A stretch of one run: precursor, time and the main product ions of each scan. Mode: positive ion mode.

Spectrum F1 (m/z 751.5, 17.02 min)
m/z	intensity
159.0	6.7
220.1	7.2
227.0	5.4
321.2	6.4
357.2	6.0
367.3	6.1
413.2	7.2
467.3	6.1
565.5	7.6
601.7	6.0
604.0	6.0
686.7	5.7
687.2	5.5
745.5	9.4
749.4	5.8
749.5	5.8
751.2	8.1
751.5	100.0

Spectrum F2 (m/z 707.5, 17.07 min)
m/z	intensity
173.2	7.3
226.9	13.2
261.1	7.0
362.9	7.2
375.2	6.8
397.0	6.7
428.3	6.8
500.8	6.8
524.4	6.8
540.9	7.5
541.0	8.4
541.9	6.8
591.9	8.4
608.9	7.6
637.0	9.2
681.4	6.8
705.5	12.4
707.5	100.0

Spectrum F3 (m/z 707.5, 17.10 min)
m/z	intensity
195.1	5.3
226.9	5.3
266.0	4.5
303.2	4.5
306.9	5.6
363.9	4.9
430.9	8.4
452.0	5.9
482.2	5.8
502.9	5.7
507.1	4.5
515.4	4.7
533.5	5.0
599.3	4.8
628.1	5.5
704.7	5.9
707.5	100.0
707.8	6.0

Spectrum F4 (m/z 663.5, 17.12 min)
m/z	intensity
63.4	6.7
201.0	5.9
227.0	9.3
276.9	6.7
308.9	8.3
323.9	6.0
380.4	5.9
449.8	5.4
479.7	6.1
504.4	5.7
525.1	5.9
618.9	6.3
622.9	5.6
638.1	5.6
651.8	6.7
659.9	6.3
660.5	6.1
663.5	100.0

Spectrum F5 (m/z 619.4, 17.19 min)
m/z	intensity
298.9	6.4
303.9	8.1
383.1	5.9
398.9	6.4
403.4	5.8
465.2	6.0
471.2	5.8
479.6	6.7
530.0	5.5
582.4	8.1
599.5	5.9
611.6	5.9
616.4	5.9
617.6	7.2
619.2	9.4
619.3	6.8
619.4	100.0
619.6	5.7

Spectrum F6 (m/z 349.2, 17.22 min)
m/z	intensity
51.3	5.9
60.9	5.6
61.3	5.5
65.5	5.5
130.0	11.2
147.3	5.8
190.0	6.5
198.7	6.4
212.9	7.8
247.1	6.4
251.2	6.8
258.1	5.5
290.6	5.6
304.2	5.8
347.2	5.9
347.2	7.0
349.2	100.0
349.3	6.1

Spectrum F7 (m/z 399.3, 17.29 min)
m/z	intensity
50.0	9.7
93.4	6.2
122.1	6.4
203.9	6.0
240.1	6.9
292.9	6.9
302.1	7.6
307.9	6.5
308.9	8.6
329.2	14.1
340.0	6.0
379.3	8.9
381.3	9.4
389.3	5.9
397.3	7.2
397.3	12.6
399.2	6.5
399.3	100.0

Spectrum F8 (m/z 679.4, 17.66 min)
m/z	intensity
146.1	4.0
188.5	4.1
220.0	5.5
227.0	6.5
240.0	4.2
243.2	5.6
335.0	4.3
362.9	5.1
363.0	4.4
501.0	5.0
537.0	4.3
559.3	3.9
644.4	4.0
675.9	4.3
676.6	6.2
677.4	4.1
677.4	11.3
679.4	100.0

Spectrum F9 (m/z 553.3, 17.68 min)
m/z	intensity
100.2	6.9
210.6	11.2
226.9	6.9
246.9	7.6
352.8	7.2
362.9	6.6
371.0	6.7
388.2	7.1
419.2	11.0
469.9	6.6
521.9	7.1
537.5	8.7
538.5	9.5
544.9	7.2
550.6	19.9
551.3	6.7
553.3	100.0
553.4	7.1

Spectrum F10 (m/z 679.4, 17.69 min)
m/z	intensity
135.0	8.2
146.1	7.9
159.0	8.4
227.0	6.5
299.2	6.9
304.2	8.1
305.2	6.9
321.9	6.7
323.2	6.9
331.1	8.9
401.2	7.4
439.2	6.7
444.9	8.6
614.3	8.4
676.7	7.9
677.4	16.8
679.4	100.0
679.7	6.7

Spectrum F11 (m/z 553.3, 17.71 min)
m/z	intensity
114.1	7.8
159.0	6.7
305.2	6.9
315.2	6.9
341.2	7.1
417.9	9.0
439.9	7.1
445.8	9.3
462.4	8.3
481.0	7.8
513.3	6.9
515.0	9.5
528.5	8.1
550.6	11.4
551.3	7.1
551.4	10.0
551.6	13.1
553.3	100.0

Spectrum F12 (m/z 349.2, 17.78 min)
m/z	intensity
56.2	5.9
88.7	6.5
100.8	5.7
141.8	7.0
167.0	7.4
177.8	5.5
177.9	7.6
188.5	7.9
196.4	5.9
215.9	6.0
289.5	6.0
301.2	7.8
307.2	5.9
307.3	6.2
314.2	5.9
341.8	7.3
349.1	6.3
349.2	100.0

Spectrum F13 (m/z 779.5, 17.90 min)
m/z	intensity
173.1	15.2
214.4	8.1
226.9	7.1
264.9	6.4
303.9	7.3
339.0	6.7
354.9	6.4
369.3	7.4
411.3	7.6
432.9	8.6
478.4	8.3
502.9	8.3
504.9	6.4
702.7	6.7
726.7	7.4
777.9	6.9
779.2	8.1
779.5	100.0

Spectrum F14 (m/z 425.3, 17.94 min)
m/z	intensity
71.6	6.3
117.0	5.6
175.0	6.5
196.3	5.3
350.3	6.3
355.3	5.3
361.0	5.2
367.3	6.1
383.3	5.3
385.0	5.5
405.3	6.1
408.0	6.7
423.2	7.3
425.0	5.3
425.1	7.6
425.2	5.9
425.2	5.6
425.3	100.0

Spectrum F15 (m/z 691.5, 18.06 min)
m/z	intensity
227.0	6.0
299.0	6.1
325.2	5.8
378.2	5.8
421.1	7.3
461.0	6.1
471.3	6.2
484.2	6.0
538.2	5.4
558.9	6.6
578.5	5.3
594.6	5.6
615.6	5.6
629.4	7.4
658.3	5.3
687.4	5.4
689.3	6.1
691.5	100.0

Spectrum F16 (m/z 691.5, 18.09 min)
m/z	intensity
159.0	7.1
173.1	5.7
226.9	14.4
265.9	7.8
276.9	6.6
311.3	5.9
322.2	5.6
333.0	6.3
352.8	6.2
407.2	8.1
466.3	6.3
489.9	5.9
515.0	8.4
541.4	7.9
679.2	6.5
691.2	8.5
691.3	6.3
691.5	100.0

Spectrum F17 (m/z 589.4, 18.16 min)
m/z	intensity
123.0	9.6
159.0	7.8
180.5	8.7
315.2	7.6
347.1	7.8
401.9	7.3
431.4	9.6
450.1	7.1
453.2	8.2
456.8	8.9
525.3	8.7
553.9	7.8
554.9	8.5
555.4	7.8
573.5	7.6
587.4	20.0
587.6	7.1
589.4	100.0

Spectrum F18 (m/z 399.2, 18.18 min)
m/z	intensity
58.4	11.9
130.0	12.1
230.9	8.9
244.0	8.1
246.8	9.1
252.1	7.9
266.0	14.9
329.2	10.6
357.1	8.3
368.1	12.5
380.3	10.6
386.5	7.9
397.3	7.9
397.3	20.2
397.4	8.9
399.2	100.0
399.3	17.0
399.4	8.5

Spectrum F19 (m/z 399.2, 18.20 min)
m/z	intensity
114.1	4.0
115.7	3.9
130.0	8.6
159.5	5.1
217.1	4.1
227.0	6.8
243.1	4.7
283.3	4.6
340.7	4.9
367.2	4.3
374.9	4.8
381.3	4.0
389.6	3.9
396.9	3.9
397.3	5.9
398.9	5.5
399.2	100.0
399.3	6.6

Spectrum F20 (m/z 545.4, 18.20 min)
m/z	intensity
127.1	10.3
127.1	7.5
135.0	8.7
137.5	9.5
173.1	8.1
189.1	10.6
227.0	8.5
227.0	7.5
304.9	9.1
306.0	7.5
306.9	8.1
399.2	11.0
526.0	7.9
528.4	7.5
542.4	8.5
543.2	8.7
545.4	100.0
545.6	7.7

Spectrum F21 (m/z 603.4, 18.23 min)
m/z	intensity
114.7	5.4
133.4	6.7
159.0	5.3
173.1	5.9
220.9	4.7
223.1	5.5
227.0	7.0
329.1	5.4
362.9	5.0
372.2	5.3
388.3	5.5
401.9	5.0
405.4	4.7
447.9	5.7
600.4	5.3
601.5	5.3
603.4	100.0
603.5	6.2

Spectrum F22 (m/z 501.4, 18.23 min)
m/z	intensity
78.0	8.7
141.0	10.5
184.9	11.9
189.1	9.2
223.6	9.8
226.9	41.6
266.0	9.2
298.2	9.1
318.2	8.2
325.7	10.1
362.9	7.8
395.2	10.3
399.2	8.0
472.5	10.1
499.3	9.2
499.4	16.3
501.4	100.0
501.4	13.3

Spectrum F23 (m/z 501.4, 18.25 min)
m/z	intensity
58.6	4.3
64.4	3.8
122.1	3.4
130.0	4.1
159.0	3.6
184.5	3.3
198.2	3.5
227.0	23.3
236.0	3.4
246.0	4.1
316.2	4.5
341.8	3.3
362.9	9.8
430.9	4.1
452.7	3.6
499.3	6.0
501.2	3.3
501.4	100.0

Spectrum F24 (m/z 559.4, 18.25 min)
m/z	intensity
133.1	8.9
163.0	8.3
177.2	9.4
209.2	7.8
230.9	6.4
288.0	7.8
340.3	7.1
405.6	6.2
412.0	7.9
414.3	6.9
414.8	6.9
423.3	8.1
449.8	8.6
454.0	6.4
502.5	6.9
557.4	7.1
559.4	100.0
559.5	15.5

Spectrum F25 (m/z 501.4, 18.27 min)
m/z	intensity
159.0	5.2
184.9	4.9
214.1	3.6
227.0	32.6
257.1	3.7
266.0	3.6
362.9	3.9
362.9	5.6
388.8	3.9
400.9	4.1
426.6	3.7
434.1	3.7
442.3	3.7
463.2	3.7
468.3	4.1
496.8	4.3
499.4	10.2
501.4	100.0

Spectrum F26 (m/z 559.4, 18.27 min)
m/z	intensity
137.9	5.5
189.1	5.7
201.7	6.4
228.0	6.3
249.2	5.4
281.1	5.7
357.1	5.3
364.1	5.8
495.4	5.9
497.3	5.7
503.4	5.1
514.4	6.8
525.4	5.3
539.4	6.8
556.3	6.0
556.8	6.0
559.4	100.0
559.6	5.8

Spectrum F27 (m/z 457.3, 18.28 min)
m/z	intensity
64.8	4.6
89.9	5.0
183.9	4.8
271.0	4.7
276.6	4.7
345.3	4.6
347.8	5.1
347.9	4.9
374.7	5.7
399.3	6.3
419.1	5.1
424.3	6.1
426.9	6.1
441.3	4.9
455.3	21.6
457.2	9.6
457.3	8.3
457.3	100.0

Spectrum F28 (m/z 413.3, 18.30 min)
m/z	intensity
112.0	4.4
129.1	4.4
168.4	5.5
169.0	4.1
184.9	4.5
209.6	6.2
239.9	4.4
265.0	4.1
265.1	6.2
266.2	5.4
299.1	4.5
315.0	5.6
319.3	4.4
330.8	4.7
411.2	4.3
413.2	5.6
413.3	13.1
413.3	100.0

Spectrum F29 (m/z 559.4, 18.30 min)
m/z	intensity
159.0	5.4
206.9	5.4
220.9	6.6
221.1	5.4
251.0	5.4
317.4	5.4
358.4	7.1
421.4	5.4
422.9	6.4
440.2	8.1
481.3	7.1
492.9	5.7
520.3	5.9
557.4	8.3
557.5	5.7
559.1	14.9
559.3	5.6
559.4	100.0

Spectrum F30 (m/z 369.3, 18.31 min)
m/z	intensity
83.1	4.4
159.0	5.5
177.0	4.5
195.0	4.9
210.9	4.5
244.1	5.1
274.4	5.9
283.3	4.4
301.0	4.9
301.1	5.7
318.1	5.1
332.0	5.1
361.4	4.4
366.2	5.6
367.1	5.0
369.1	4.4
369.2	4.9
369.3	100.0

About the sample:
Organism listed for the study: Microbial and fungal isolates from lichen
MS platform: maXis
Run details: material: agar culture extract
Study: Lichen isolates
